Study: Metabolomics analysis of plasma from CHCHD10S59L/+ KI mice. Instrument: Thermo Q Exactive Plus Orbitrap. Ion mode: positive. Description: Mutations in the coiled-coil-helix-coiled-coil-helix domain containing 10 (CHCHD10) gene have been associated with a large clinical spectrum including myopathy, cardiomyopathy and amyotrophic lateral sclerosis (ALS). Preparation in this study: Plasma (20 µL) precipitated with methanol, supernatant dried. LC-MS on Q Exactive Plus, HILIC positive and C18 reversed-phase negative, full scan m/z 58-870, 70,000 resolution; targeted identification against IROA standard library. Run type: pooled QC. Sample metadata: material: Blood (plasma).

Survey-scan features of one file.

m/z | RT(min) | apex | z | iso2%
805.545 | 7.57 | 1.0e6 | - | -
273.218 | 7.57 | 6.7e5 | - | -
650.478 | 7.57 | 6.1e5 | - | -
567.239 | 7.57 | 1.4e6 | - | -
86.097 | 7.57 | 4.6e5 | - | -
804.541 | 7.58 | 2.2e6 | - | -
386.779 | 7.58 | 5.8e5 | 2 | -
852.543 | 7.58 | 4.1e5 | - | -
404.298 | 7.59 | 7.1e5 | 2 | -
833.576 | 7.59 | 3.9e5 | - | -
802.526 | 7.59 | 1.4e6 | 1 | -
856.575 | 7.59 | 5.6e5 | - | -
74.097 | 7.59 | 5.3e5 | - | -
86.097 | 7.59 | 9.8e5 | - | -
496.318 | 7.62 | 5.7e5 | 1 | -
534.274 | 7.62 | 4.3e5 | 1 | -
720.484 | 7.64 | 7.9e5 | 1 | 13
154.098 | 7.64 | 7.2e5 | 1 | -
131.082 | 7.65 | 2.4e6 | - | -
746.499 | 7.65 | 1.1e6 | 1 | 13
86.097 | 7.65 | 1.5e6 | 1 | -
712.457 | 7.65 | 5.4e5 | 1 | -
733.487 | 7.68 | 4.0e5 | - | -
380.257 | 7.68 | 5.8e5 | - | -
714.473 | 7.69 | 9.1e5 | 1 | -
622.446 | 7.69 | 1.1e6 | 1 | 8
692.452 | 7.69 | 1.1e6 | - | -
732.484 | 7.69 | 9.2e5 | - | -
693.456 | 7.71 | 4.6e5 | 1 | -
834.588 | 7.71 | 7.3e5 | 1 | 14
716.488 | 7.72 | 7.6e5 | - | -
730.467 | 7.73 | 4.4e5 | 1 | -
484.316 | 7.74 | 1.0e6 | 1 | 5
462.334 | 7.74 | 1.0e6 | 1 | 5
500.290 | 7.74 | 8.5e5 | - | -
84.082 | 7.74 | 4.2e5 | - | -
828.543 | 7.76 | 2.1e6 | 1 | -
708.484 | 7.76 | 1.9e6 | 1 | 10
704.488 | 7.77 | 1.6e6 | 1 | -
728.488 | 7.77 | 5.5e5 | 1 | -
134.118 | 7.78 | 7.0e5 | 1 | -
844.540 | 7.80 | 4.3e5 | 1 | -
718.468 | 7.80 | 2.3e6 | 1 | -
702.473 | 7.80 | 7.0e5 | 1 | -
374.281 | 7.81 | 1.3e6 | 1 | -
678.437 | 7.81 | 6.8e5 | 1 | -
374.209 | 7.81 | 5.7e5 | 1 | -
282.120 | 7.82 | 1.3e6 | - | -
704.452 | 7.83 | 1.7e6 | 1 | -
686.442 | 7.83 | 1.4e6 | 1 | -
744.483 | 7.83 | 4.1e5 | - | -
240.102 | 7.86 | 8.1e5 | 1 | -
806.557 | 7.86 | 1.6e6 | 1 | 17
758.572 | 7.87 | 7.1e5 | 1 | -
112.896 | 7.87 | 6.2e5 | - | -
688.457 | 7.88 | 1.3e6 | 1 | -
690.473 | 7.90 | 2.1e6 | - | -
716.429 | 7.90 | 1.5e6 | 1 | 11
706.467 | 7.90 | 5.3e5 | 1 | -
701.459 | 7.91 | 6.9e5 | - | -
702.435 | 7.91 | 4.2e5 | 1 | -
691.476 | 7.91 | 8.5e5 | - | -
700.456 | 7.92 | 1.7e6 | - | -
846.553 | 7.93 | 3.9e5 | - | -
698.440 | 7.96 | 4.7e5 | 1 | -
714.412 | 7.98 | 4.9e5 | - | -
674.442 | 7.98 | 1.1e6 | 1 | -
74.097 | 7.98 | 8.8e5 | - | -
120.102 | 7.99 | 4.9e5 | - | -
58.066 | 7.99 | 4.5e5 | - | -
194.139 | 8.00 | 8.4e5 | - | -
254.137 | 8.00 | 5.0e5 | - | -
788.547 | 8.00 | 5.1e5 | 1 | -
744.447 | 8.00 | 3.9e5 | 1 | -
88.076 | 8.01 | 1.6e6 | - | -
104.080 | 8.01 | 8.0e5 | - | -
85.029 | 8.01 | 4.1e5 | - | -
86.061 | 8.02 | 9.8e5 | - | -
116.071 | 8.03 | 2.7e6 | - | -
106.087 | 8.03 | 1.9e6 | - | -
88.076 | 8.03 | 1.5e6 | - | -
716.453 | 8.03 | 1.0e6 | 1 | -
664.421 | 8.03 | 8.6e5 | 1 | -
104.078 | 8.04 | 5.9e5 | - | -
104.085 | 8.04 | 5.4e5 | - | -
70.066 | 8.04 | 4.2e5 | - | -
335.255 | 8.04 | 4.1e5 | - | -
128.071 | 8.04 | 1.9e6 | - | -
88.076 | 8.04 | 1.7e6 | - | -
104.191 | 8.04 | 4.4e5 | - | -
83.061 | 8.05 | 1.5e6 | - | -
734.499 | 8.05 | 6.6e5 | 1 | -
59.074 | 8.06 | 5.8e5 | - | -
313.213 | 8.06 | 5.3e5 | - | -
207.207 | 8.07 | 7.2e5 | - | -
58.066 | 8.07 | 2.6e6 | - | -
243.184 | 8.08 | 7.9e5 | - | -
88.076 | 8.08 | 1.5e6 | - | -
61.041 | 8.08 | 6.5e5 | - | -
105.114 | 8.09 | 2.8e6 | - | -
59.074 | 8.10 | 6.3e5 | - | -
58.066 | 8.10 | 2.7e6 | 1 | -
74.061 | 8.10 | 4.9e5 | - | -
519.392 | 8.10 | 4.0e5 | - | -
104.192 | 8.11 | 5.5e5 | - | -
753.541 | 8.11 | 4.6e5 | - | -
83.061 | 8.11 | 1.6e6 | - | -
112.076 | 8.11 | 7.5e5 | - | -
203.082 | 8.11 | 3.9e5 | - | -
694.468 | 8.11 | 2.9e6 | 1 | 13
104.079 | 8.12 | 2.3e6 | - | -
88.076 | 8.12 | 1.5e6 | - | -
718.467 | 8.13 | 6.7e5 | 1 | -
702.412 | 8.13 | 5.8e5 | - | -
672.424 | 8.14 | 2.5e6 | 1 | -
104.080 | 8.15 | 1.7e6 | - | -
143.118 | 8.15 | 4.2e5 | - | -
74.097 | 8.15 | 7.5e5 | - | -
126.092 | 8.15 | 6.0e5 | - | -
307.202 | 8.15 | 4.5e5 | - | -
104.136 | 8.16 | 1.2e6 | - | -
104.078 | 8.16 | 4.6e5 | - | -
104.118 | 8.17 | 1.5e6 | - | -
88.076 | 8.18 | 1.6e6 | - | -
61.041 | 8.18 | 5.3e5 | - | -
104.081 | 8.18 | 4.8e5 | - | -
104.136 | 8.19 | 4.3e5 | - | -
648.426 | 8.19 | 8.7e5 | - | -
489.381 | 8.19 | 7.2e5 | 1 | -
678.473 | 8.19 | 7.0e5 | 1 | -
692.452 | 8.20 | 1.6e6 | 1 | -
86.061 | 8.20 | 6.9e5 | - | -
262.129 | 8.20 | 1.5e6 | - | -
280.140 | 8.20 | 1.5e6 | - | -
72.082 | 8.20 | 1.1e6 | - | -
94.066 | 8.22 | 5.0e5 | - | -
594.415 | 8.22 | 4.8e5 | 1 | -
287.197 | 8.22 | 4.2e5 | 1 | -
680.452 | 8.23 | 1.2e6 | 1 | 9
689.461 | 8.23 | 6.6e5 | - | -
208.070 | 8.23 | 4.7e5 | - | -
224.044 | 8.23 | 4.3e5 | - | -
676.457 | 8.24 | 6.2e5 | 1 | -
104.071 | 8.24 | 1.1e6 | 1 | -
688.457 | 8.25 | 1.5e6 | - | -
746.463 | 8.25 | 7.0e5 | 1 | -
470.300 | 8.25 | 5.7e5 | - | -
636.389 | 8.27 | 1.8e6 | 1 | 8
448.318 | 8.27 | 6.0e5 | - | -
706.468 | 8.27 | 2.7e6 | 1 | -
660.426 | 8.27 | 9.9e5 | 1 | -
650.405 | 8.28 | 6.2e5 | 1 | -
61.041 | 8.29 | 5.2e5 | - | -
146.118 | 8.30 | 5.6e5 | - | -
668.442 | 8.32 | 9.7e5 | - | -
758.572 | 8.32 | 1.9e6 | 1 | -
786.604 | 8.32 | 7.9e5 | 1 | 19
704.392 | 8.32 | 7.8e5 | 1 | 14
760.587 | 8.32 | 7.7e5 | 1 | -
690.437 | 8.33 | 1.7e6 | 1 | -
688.420 | 8.33 | 1.6e6 | 1 | -
815.694 | 8.33 | 1.1e6 | - | -
684.411 | 8.34 | 8.1e5 | 1 | -
646.410 | 8.34 | 2.7e6 | 1 | -
184.074 | 8.34 | 1.2e6 | 1 | -
662.429 | 8.34 | 1.1e6 | 1 | -
799.672 | 8.34 | 7.9e5 | 1 | 17
678.436 | 8.34 | 7.8e5 | 1 | -
678.472 | 8.34 | 5.4e5 | - | -
676.421 | 8.34 | 4.5e5 | - | -
686.442 | 8.34 | 4.1e5 | 1 | -
658.408 | 8.35 | 1.4e6 | 1 | -
704.452 | 8.35 | 1.4e6 | 1 | -
674.382 | 8.35 | 1.3e6 | 1 | -
187.108 | 8.35 | 1.1e6 | - | -
74.097 | 8.37 | 2.9e6 | 1 | -
650.441 | 8.37 | 1.4e6 | 1 | -
809.656 | 8.37 | 6.1e5 | 1 | -
674.441 | 8.39 | 8.7e5 | 1 | -
787.667 | 8.42 | 4.1e5 | - | -
785.656 | 8.43 | 2.0e6 | - | -
114.092 | 8.44 | 5.8e5 | - | -
61.041 | 8.44 | 4.9e5 | - | -
786.659 | 8.45 | 9.1e5 | - | -
702.437 | 8.45 | 5.4e5 | 1 | -
652.420 | 8.45 | 2.8e6 | 1 | 8
566.383 | 8.45 | 9.7e5 | 1 | -
674.405 | 8.45 | 8.6e5 | 1 | -
783.641 | 8.45 | 7.7e5 | - | -
58.066 | 8.45 | 4.4e5 | - | -
83.061 | 8.46 | 2.0e6 | - | -
160.113 | 8.46 | 8.0e5 | - | -
61.041 | 8.46 | 5.0e5 | - | -
784.644 | 8.47 | 4.2e5 | - | -
122.097 | 8.47 | 1.5e6 | - | -
662.405 | 8.48 | 1.6e6 | 1 | -
718.431 | 8.48 | 1.2e6 | 1 | -
682.408 | 8.48 | 9.2e5 | 1 | -
698.380 | 8.48 | 7.4e5 | 1 | 9
672.426 | 8.48 | 4.4e5 | 1 | -
180.004 | 8.49 | 1.1e6 | - | -
88.076 | 8.49 | 1.7e6 | - | -
161.131 | 8.49 | 7.9e5 | - | -
648.425 | 8.50 | 2.4e6 | 1 | -
112.076 | 8.50 | 6.9e5 | - | -
654.376 | 8.50 | 5.1e5 | - | -
670.349 | 8.50 | 4.6e5 | 1 | -
686.381 | 8.50 | 4.3e5 | - | -
670.407 | 8.50 | 4.0e5 | - | -
164.030 | 8.50 | 1.5e6 | - | -
101.060 | 8.50 | 7.8e5 | - | -
58.066 | 8.51 | 7.4e5 | - | -
632.394 | 8.51 | 3.0e6 | 1 | -
84.045 | 8.51 | 4.4e5 | - | -
162.140 | 8.52 | 6.7e5 | - | -
238.111 | 8.52 | 4.2e5 | - | -
757.625 | 8.53 | 5.9e5 | 1 | -
160.079 | 8.53 | 5.3e5 | - | -
580.399 | 8.53 | 4.3e5 | 1 | -
645.400 | 8.53 | 1.9e6 | - | -
624.421 | 8.53 | 7.1e5 | 1 | -
661.373 | 8.53 | 5.6e5 | - | -
120.102 | 8.54 | 5.1e5 | - | -
623.416 | 8.55 | 1.6e6 | - | -
704.415 | 8.55 | 1.2e6 | 1 | -
698.403 | 8.56 | 7.9e5 | 1 | -
714.377 | 8.56 | 7.7e5 | 1 | 14
648.389 | 8.56 | 1.4e6 | - | -
160.112 | 8.56 | 6.4e5 | - | -
144.102 | 8.57 | 5.0e5 | - | -
705.593 | 8.58 | 4.6e5 | - | -
638.405 | 8.58 | 9.1e5 | - | -
732.447 | 8.58 | 7.5e5 | - | -
808.573 | 8.58 | 7.0e5 | 1 | 15
649.393 | 8.58 | 4.3e5 | 1 | -
639.412 | 8.59 | 8.7e5 | 1 | -
644.392 | 8.59 | 4.2e5 | - | -
661.395 | 8.59 | 5.8e5 | - | -
61.041 | 8.60 | 5.4e5 | - | -
668.392 | 8.62 | 4.3e5 | 1 | -
627.390 | 8.62 | 4.0e5 | 1 | -
245.150 | 8.62 | 4.0e5 | - | -
589.434 | 8.63 | 2.4e6 | 1 | 8
611.416 | 8.63 | 2.0e6 | 1 | 7
647.413 | 8.63 | 1.2e6 | - | -
660.389 | 8.63 | 5.7e5 | - | -
636.424 | 8.63 | 5.5e5 | - | -
634.410 | 8.64 | 1.8e6 | 1 | -
731.608 | 8.66 | 1.0e6 | 1 | 12
729.593 | 8.67 | 1.2e6 | 1 | -
624.389 | 8.68 | 5.9e5 | 1 | 12
84.082 | 8.68 | 1.3e6 | - | -
216.098 | 8.68 | 5.9e5 | - | -
114.092 | 8.68 | 5.2e5 | - | -
525.191 | 8.71 | 1.7e6 | 1 | 4
173.129 | 8.71 | 5.2e5 | 1 | -
259.166 | 8.71 | 3.9e5 | - | -
678.436 | 8.71 | 1.2e6 | 1 | -
650.441 | 8.71 | 1.1e6 | - | -
680.452 | 8.71 | 4.9e5 | - | -
85.029 | 8.72 | 4.0e5 | - | -
202.119 | 8.74 | 8.9e5 | - | -
634.373 | 8.74 | 7.1e5 | 1 | -
552.367 | 8.74 | 1.1e6 | 1 | 6
648.425 | 8.74 | 6.0e5 | 1 | -
632.394 | 8.74 | 5.5e5 | - | -
90.056 | 8.74 | 4.0e5 | - | -
285.182 | 8.74 | 4.0e5 | 1 | -
127.051 | 8.75 | 8.0e5 | - | -
524.336 | 8.75 | 6.1e5 | 1 | -
722.462 | 8.75 | 4.9e5 | 1 | -
125.000 | 8.78 | 4.5e5 | - | -
741.533 | 8.79 | 1.6e6 | 1 | -
706.587 | 8.79 | 4.7e5 | 1 | -
758.572 | 8.79 | 5.7e5 | 1 | -
676.361 | 8.80 | 5.0e5 | 1 | -
98.985 | 8.80 | 4.5e5 | - | -
725.559 | 8.80 | 1.9e6 | 1 | -
184.074 | 8.80 | 1.9e6 | 1 | -
660.388 | 8.80 | 4.5e5 | - | -
610.374 | 8.81 | 5.5e5 | - | -
70.066 | 8.81 | 4.7e5 | - | -
666.472 | 8.82 | 1.5e6 | 1 | 10
723.544 | 8.82 | 9.8e5 | - | -
494.325 | 8.82 | 7.6e5 | 1 | -
739.518 | 8.82 | 7.5e5 | - | -
134.019 | 8.83 | 4.3e5 | - | -
724.547 | 8.83 | 4.5e5 | - | -
118.062 | 8.83 | 2.5e6 | - | -
644.392 | 8.83 | 1.8e6 | 1 | 7
660.365 | 8.83 | 1.5e6 | 1 | 11
91.059 | 8.83 | 5.6e5 | - | -
664.420 | 8.84 | 6.7e5 | - | -
720.446 | 8.84 | 5.2e5 | - | -
215.114 | 8.84 | 8.0e5 | 1 | -
608.394 | 8.85 | 1.6e6 | - | -
628.360 | 8.85 | 7.5e5 | 1 | -
644.334 | 8.85 | 6.1e5 | - | -
91.059 | 8.86 | 9.8e5 | - | -
162.076 | 8.87 | 1.8e6 | 1 | -
170.118 | 8.87 | 9.6e5 | 1 | -
210.110 | 8.87 | 7.3e5 | - | -
143.082 | 8.87 | 6.7e5 | - | -
111.056 | 8.87 | 5.7e5 | - | -
230.064 | 8.87 | 5.5e5 | - | -
223.989 | 8.87 | 4.7e5 | - | -
210.161 | 8.87 | 4.5e5 | - | -
113.071 | 8.87 | 4.2e5 | - | -
232.155 | 8.87 | 4.2e5 | - | -
139.988 | 8.87 | 4.2e5 | - | -
203.103 | 8.87 | 4.1e5 | - | -
337.261 | 8.87 | 4.1e5 | - | -
347.231 | 8.87 | 4.0e5 | - | -
758.572 | 8.87 | 6.5e5 | 1 | -
296.259 | 8.87 | 4.6e5 | - | -
636.389 | 8.88 | 1.9e6 | 1 | -
624.388 | 8.88 | 6.8e5 | 1 | -
325.249 | 8.89 | 9.3e5 | 1 | -
650.440 | 8.89 | 5.1e5 | - | -
160.035 | 8.90 | 9.7e5 | - | -
61.041 | 8.90 | 6.4e5 | - | -
204.098 | 8.92 | 1.7e6 | - | -
675.546 | 8.92 | 1.4e6 | 1 | 12
622.374 | 8.92 | 5.3e5 | 1 | -
117.068 | 8.92 | 1.1e6 | 1 | -
638.276 | 8.92 | 5.8e5 | 1 | -
664.456 | 8.92 | 5.5e5 | - | -
356.111 | 8.92 | 4.1e5 | - | -
650.405 | 8.92 | 2.5e6 | 1 | 10
299.172 | 8.92 | 1.4e6 | 1 | -
658.410 | 8.92 | 6.7e5 | 1 | -
680.416 | 8.92 | 6.6e5 | 1 | -
492.308 | 8.93 | 6.8e5 | - | -
60.045 | 8.93 | 9.3e5 | - | -
758.572 | 8.94 | 1.0e6 | 1 | -
72.082 | 8.94 | 6.5e5 | - | -
786.603 | 8.94 | 4.4e5 | - | -
760.587 | 8.94 | 4.3e5 | 1 | -
666.435 | 8.95 | 6.3e5 | - | -
116.037 | 8.95 | 5.5e5 | - | -
330.203 | 8.95 | 4.5e5 | - | -
302.208 | 8.95 | 1.2e6 | 1 | -
524.336 | 8.95 | 7.7e5 | 1 | -
706.431 | 8.95 | 6.6e5 | - | -
475.139 | 8.95 | 4.5e5 | 1 | -
186.113 | 8.97 | 1.6e6 | - | -
88.040 | 8.97 | 1.6e6 | - | -
83.061 | 8.98 | 2.2e6 | - | -
60.045 | 8.98 | 2.0e6 | - | -
609.402 | 8.98 | 1.3e6 | - | -
203.140 | 8.98 | 8.8e5 | - | -
607.390 | 8.99 | 6.4e5 | - | -
261.145 | 8.99 | 2.7e6 | - | -
692.416 | 8.99 | 1.3e6 | 1 | -
280.140 | 8.99 | 5.6e5 | - | -
666.400 | 8.99 | 5.3e5 | 1 | -
262.129 | 8.99 | 5.0e5 | - | -
61.041 | 9.00 | 5.6e5 | - | -
235.093 | 9.00 | 4.7e5 | - | -
142.948 | 9.02 | 5.8e5 | - | -
173.092 | 9.03 | 1.3e6 | 1 | -
803.558 | 9.03 | 8.0e5 | 1 | -
606.415 | 9.03 | 5.6e5 | 1 | -
618.379 | 9.03 | 5.3e5 | 1 | -
648.389 | 9.03 | 4.0e5 | 1 | -
758.573 | 9.03 | 4.0e5 | - | -
155.082 | 9.04 | 4.6e5 | 1 | -
344.219 | 9.04 | 2.8e6 | 1 | 3
276.181 | 9.04 | 6.0e5 | 1 | -
238.055 | 9.05 | 4.0e5 | - | -
216.073 | 9.06 | 1.5e6 | 1 | -
616.360 | 9.06 | 6.7e5 | 1 | -
632.335 | 9.06 | 4.2e5 | 1 | -
114.092 | 9.08 | 5.0e5 | - | -
112.076 | 9.08 | 5.9e5 | - | -
120.102 | 9.09 | 4.1e5 | - | -
120.066 | 9.09 | 6.7e5 | - | -
324.193 | 9.11 | 4.8e5 | - | -
86.061 | 9.11 | 1.7e6 | 1 | -
247.058 | 9.11 | 5.9e5 | - | -
202.083 | 9.11 | 5.9e5 | - | -
331.224 | 9.11 | 2.1e6 | 1 | -
622.410 | 9.11 | 7.2e5 | 1 | 9
608.467 | 9.12 | 2.6e6 | 1 | 7
166.087 | 9.12 | 1.3e6 | - | -
622.373 | 9.12 | 1.6e6 | 1 | -
296.259 | 9.13 | 4.5e5 | 1 | -
282.280 | 9.14 | 5.2e5 | 1 | -
216.098 | 9.14 | 1.0e6 | 1 | 6
552.404 | 9.15 | 1.4e6 | 1 | -
703.541 | 9.15 | 7.1e5 | 1 | -
580.399 | 9.16 | 6.9e5 | 1 | 8
453.345 | 9.16 | 4.9e5 | 1 | -
276.120 | 9.16 | 9.1e5 | 1 | -
636.425 | 9.17 | 4.2e5 | 1 | -
634.374 | 9.17 | 4.0e5 | 1 | -
295.130 | 9.19 | 1.6e6 | 1 | -
497.160 | 9.19 | 5.4e5 | - | -
290.161 | 9.20 | 1.8e6 | 1 | -
112.076 | 9.20 | 5.6e5 | - | -
